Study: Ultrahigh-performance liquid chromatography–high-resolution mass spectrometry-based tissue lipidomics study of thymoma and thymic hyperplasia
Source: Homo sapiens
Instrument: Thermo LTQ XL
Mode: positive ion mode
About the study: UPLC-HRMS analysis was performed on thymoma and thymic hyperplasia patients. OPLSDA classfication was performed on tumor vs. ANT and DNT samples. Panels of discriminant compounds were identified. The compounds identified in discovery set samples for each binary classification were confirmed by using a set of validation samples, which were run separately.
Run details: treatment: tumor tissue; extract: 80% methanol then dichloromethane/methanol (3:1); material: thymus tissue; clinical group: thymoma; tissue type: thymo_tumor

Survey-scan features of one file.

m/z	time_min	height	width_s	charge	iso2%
888.643	9.79	3.8e4	23	-	-
198.723	9.79	2.4e4	5	-	-
768.723	9.79	1.3e4	13	-	-
768.737	9.79	1.3e4	14	-	-
768.859	9.79	1.3e4	13	-	-
768.481	9.81	4.7e4	6	1	-
768.621	9.81	4.3e4	13	1	-
768.635	9.81	3.1e4	12	1	-
768.441	9.81	2.3e4	15	-	-
769.635	9.81	1.6e4	9	-	-
820.618	9.82	1.3e5	23	1	-
884.519	9.82	2.0e4	18	1	-
788.576	9.82	1.4e4	10	-	-
192.391	9.82	1.2e4	18	-	-
170.681	9.84	6.4e4	8	-	-
170.792	9.84	6.4e4	7	-	-
627.508	9.84	3.7e4	10	-	-
196.841	9.84	3.4e4	12	-	-
192.141	9.84	2.9e4	20	-	-
768.610	9.87	4.3e4	19	1	-
627.496	9.87	2.6e4	14	-	-
768.469	9.87	2.5e4	17	-	-
768.410	9.87	2.1e4	8	1	-
768.378	9.87	1.6e4	15	3	-
627.521	9.87	1.5e4	13	1	-
768.390	9.87	1.4e4	17	-	-
768.356	9.87	1.4e4	15	3	-
653.525	9.87	1.4e4	16	-	-
591.563	9.88	2.8e4	23	-	-
768.665	9.88	2.6e4	12	1	-
768.785	9.88	1.3e4	6	-	-
769.441	9.88	1.2e4	8	-	-
776.615	9.90	2.6e4	11	1	-
744.599	9.90	1.2e4	10	-	-
808.582	9.91	8.9e4	13	1	-
786.638	9.91	5.8e4	10	-	-
758.569	9.91	2.6e4	21	1	-
882.603	9.93	1.4e5	14	1	14
768.593	9.93	6.7e4	7	1	-
814.639	9.93	2.3e4	5	-	-
744.525	9.93	1.8e4	9	-	-
826.629	9.94	9.1e4	13	1	15
786.567	9.94	4.9e4	8	-	-
769.524	9.94	3.7e4	8	-	-
790.532	9.94	2.0e4	20	-	-
889.647	9.94	1.9e4	31	-	-
610.605	9.94	1.6e4	11	-	-
590.560	9.96	7.9e4	20	-	-
784.583	9.96	7.2e4	12	1	-
710.570	9.96	5.0e4	17	1	-
768.497	9.96	3.6e4	21	-	-
786.671	9.96	2.1e4	8	-	-
111.091	9.96	2.0e4	10	-	-
635.617	9.97	2.9e4	15	1	-
768.507	9.97	2.8e4	5	-	-
628.499	9.97	1.4e4	13	-	-
794.621	9.97	1.3e4	5	-	-
609.602	9.99	4.0e4	11	-	-
115.122	9.99	2.9e4	13	-	-
820.581	9.99	2.8e4	15	-	-
788.542	9.99	1.5e4	24	1	-
603.512	9.99	1.4e4	13	-	-
102.127	10.00	1.1e5	21	-	-
627.497	10.02	1.8e4	8	-	-
836.576	10.02	1.6e4	10	-	-
872.648	10.02	1.3e4	12	1	-
738.602	10.02	1.3e4	11	-	-
429.403	10.02	1.2e4	14	-	-
802.573	10.03	1.4e4	12	-	-
862.628	10.05	6.5e4	14	1	-
813.687	10.06	1.9e4	5	-	-
838.667	10.06	1.2e4	7	-	-
552.533	10.08	3.6e4	14	1	-
196.840	10.08	2.9e4	6	-	-
814.652	10.09	2.9e4	10	-	-
813.744	10.11	1.8e4	22	-	-
812.516	10.12	4.7e4	8	-	-
908.618	10.12	2.5e4	13	1	17
768.591	10.12	1.5e4	4	-	-
814.680	10.12	1.4e4	15	-	-
812.858	10.14	2.0e4	18	1	-
812.384	10.14	1.8e4	18	-	-
812.366	10.15	1.8e4	13	2	-
812.291	10.15	1.7e4	17	2	-
812.934	10.15	1.3e4	13	-	-
812.564	10.17	9.8e4	11	1	18
812.500	10.17	4.6e4	20	1	-
772.575	10.17	4.3e4	15	-	-
814.598	10.17	3.7e4	20	-	-
203.282	10.17	1.9e4	16	-	-
812.332	10.17	1.8e4	21	-	-
812.284	10.17	1.3e4	13	-	-
688.203	10.17	1.3e4	11	-	-
796.609	10.18	5.0e4	16	-	-
813.691	10.18	4.3e4	9	1	-
834.594	10.18	3.0e4	25	-	-
198.722	10.18	2.4e4	22	-	-
794.881	10.18	1.5e4	8	-	-
627.504	10.18	1.2e4	12	-	-
812.302	10.20	2.3e4	13	2	-
812.921	10.20	1.9e4	8	2	-
812.320	10.20	1.9e4	17	2	-
429.150	10.20	1.5e4	10	-	-
813.799	10.20	1.4e4	22	-	-
928.581	10.20	1.3e4	26	1	-
813.925	10.20	1.2e4	11	-	-
813.568	10.21	5.3e4	10	-	-
745.618	10.21	4.2e4	13	-	-
196.842	10.21	3.6e4	9	-	-
603.515	10.21	2.8e4	11	1	-
812.880	10.21	2.3e4	12	1	30
812.376	10.21	2.2e4	16	3	-
203.407	10.21	2.2e4	23	-	-
813.721	10.21	2.1e4	12	-	-
813.480	10.21	1.7e4	7	3	-
812.263	10.21	1.2e4	17	-	-
203.156	10.23	4.8e4	22	2	-
814.557	10.23	2.3e4	23	-	-
914.659	10.23	2.0e4	18	1	-
813.789	10.23	1.6e4	14	-	-
273.493	10.24	2.2e4	12	-	-
812.394	10.24	2.1e4	16	3	-
812.420	10.24	1.9e4	22	1	-
812.887	10.24	1.4e4	17	1	-
790.588	10.24	1.3e4	13	-	-
196.831	10.26	3.3e4	4	-	-
812.351	10.26	1.8e4	11	2	-
835.598	10.26	1.8e4	18	-	-
774.630	10.26	1.4e4	15	-	-
813.028	10.26	1.2e4	12	-	-
812.668	10.27	8.5e4	20	1	35
812.203	10.27	1.2e4	12	-	-
812.689	10.29	7.9e4	23	1	-
812.548	10.29	6.9e4	22	1	-
782.568	10.29	4.5e4	20	1	-
604.510	10.29	2.4e4	10	-	-
813.515	10.29	2.3e4	18	-	-
603.494	10.29	2.3e4	6	-	-
813.773	10.29	1.7e4	21	-	-
766.534	10.29	1.7e4	16	-	-
812.981	10.29	1.5e4	9	-	-
812.997	10.29	1.5e4	8	-	-
785.652	10.29	1.3e4	15	1	-
812.710	10.30	5.1e4	18	1	20
605.521	10.30	1.8e4	14	-	-
186.141	10.30	1.3e4	17	-	-
813.747	10.30	1.3e4	11	-	-
793.568	10.32	3.8e4	23	-	-
196.836	10.32	3.1e4	7	-	-
860.518	10.32	1.6e4	19	1	-
794.871	10.32	1.5e4	21	-	-
777.608	10.33	3.3e4	16	1	-
744.503	10.33	1.6e4	17	1	-
812.778	10.33	1.4e4	11	-	-
605.509	10.33	1.3e4	17	-	-
429.144	10.33	1.3e4	8	-	-
688.576	10.35	1.3e4	8	-	-
745.534	10.36	2.9e4	6	-	-
790.536	10.36	1.9e4	15	-	-
774.632	10.36	1.6e4	14	-	-
774.578	10.36	1.6e4	13	-	-
850.628	10.36	1.3e4	14	1	-
812.646	10.38	8.7e4	10	-	-
797.649	10.38	3.8e4	19	1	22
812.734	10.38	3.1e4	12	1	-
603.505	10.38	2.5e4	10	-	-
812.490	10.38	2.3e4	7	1	-
744.601	10.38	1.5e4	9	-	-
824.612	10.39	1.0e5	15	1	13
196.833	10.39	2.5e4	12	-	-
780.579	10.39	1.3e4	16	-	-
752.573	10.41	1.5e4	8	-	-
745.618	10.42	1.6e4	6	-	-
745.538	10.42	1.4e4	5	-	-
812.581	10.44	7.7e4	5	-	-
747.578	10.44	3.9e4	6	-	-
720.560	10.44	2.7e4	11	1	-
744.524	10.44	2.7e4	8	-	-
790.524	10.44	1.3e4	15	-	-
771.634	10.44	1.3e4	16	-	-
812.533	10.45	2.0e4	11	-	-
816.571	10.47	6.6e4	45	-	-
746.664	10.47	3.9e4	12	-	-
747.542	10.47	1.3e4	7	-	-
747.632	10.48	5.0e4	8	1	-
746.509	10.48	1.9e4	17	1	-
746.520	10.50	2.0e4	14	-	-
720.634	10.50	1.3e4	14	-	-
746.464	10.50	1.2e4	19	-	-
121.122	10.51	1.2e5	4	-	-
817.574	10.53	3.0e4	50	1	-
814.556	10.53	2.9e4	32	-	-
829.675	10.53	2.8e4	18	1	13
186.654	10.53	1.9e4	21	-	-
637.548	10.53	1.2e4	16	-	-
720.622	10.55	3.4e4	13	1	-
835.613	10.55	1.8e4	34	-	-
768.584	10.55	1.7e4	17	-	-
744.587	10.55	1.6e4	12	1	-
790.593	10.55	1.5e4	7	1	-
